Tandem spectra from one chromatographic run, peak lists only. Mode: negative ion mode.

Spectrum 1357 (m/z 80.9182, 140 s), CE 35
BEGIN PEAKS
80.916   1000
END PEAKS

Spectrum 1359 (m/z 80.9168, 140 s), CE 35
BEGIN PEAKS
80.916   1000
END PEAKS

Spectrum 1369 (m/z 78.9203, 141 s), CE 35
BEGIN PEAKS
78.918   1000
END PEAKS

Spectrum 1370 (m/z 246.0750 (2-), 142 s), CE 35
BEGIN PEAKS
96.960   1000;
143.952   58;
203.973   48;
246.074   513
END PEAKS

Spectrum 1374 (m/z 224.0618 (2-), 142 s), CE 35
BEGIN PEAKS
96.960   1000;
224.061   655;
351.162   104
END PEAKS

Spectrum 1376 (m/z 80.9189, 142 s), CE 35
BEGIN PEAKS
80.916   1000
END PEAKS

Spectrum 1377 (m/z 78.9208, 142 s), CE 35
BEGIN PEAKS
78.918   1000
END PEAKS

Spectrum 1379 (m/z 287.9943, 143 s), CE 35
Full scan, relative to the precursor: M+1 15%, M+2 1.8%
BEGIN PEAKS
59.013   1000
END PEAKS

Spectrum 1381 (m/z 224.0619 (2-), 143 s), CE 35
BEGIN PEAKS
96.960   1000;
98.955   41;
224.061   543;
351.162   87
END PEAKS

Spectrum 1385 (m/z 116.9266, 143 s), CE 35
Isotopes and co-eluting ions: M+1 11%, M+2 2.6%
BEGIN PEAKS
99.925   1000;
116.928   565
END PEAKS

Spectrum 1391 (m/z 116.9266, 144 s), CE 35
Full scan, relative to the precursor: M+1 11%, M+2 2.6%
BEGIN PEAKS
59.013   135;
100.925   1000
END PEAKS

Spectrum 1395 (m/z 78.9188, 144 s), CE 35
BEGIN PEAKS
78.918   1000
END PEAKS

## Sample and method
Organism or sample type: Homo sapiens
Instrument: Thermo Orbitrap Fusion Lumos Tribrid
Preparation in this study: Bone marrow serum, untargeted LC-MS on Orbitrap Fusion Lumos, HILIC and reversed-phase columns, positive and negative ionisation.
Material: bone marrow serum
Time: day 28 after CAR T infusion
Treatment: CD19 CAR T cell therapy
Clinical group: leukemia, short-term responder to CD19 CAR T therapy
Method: HILIC negative
Study: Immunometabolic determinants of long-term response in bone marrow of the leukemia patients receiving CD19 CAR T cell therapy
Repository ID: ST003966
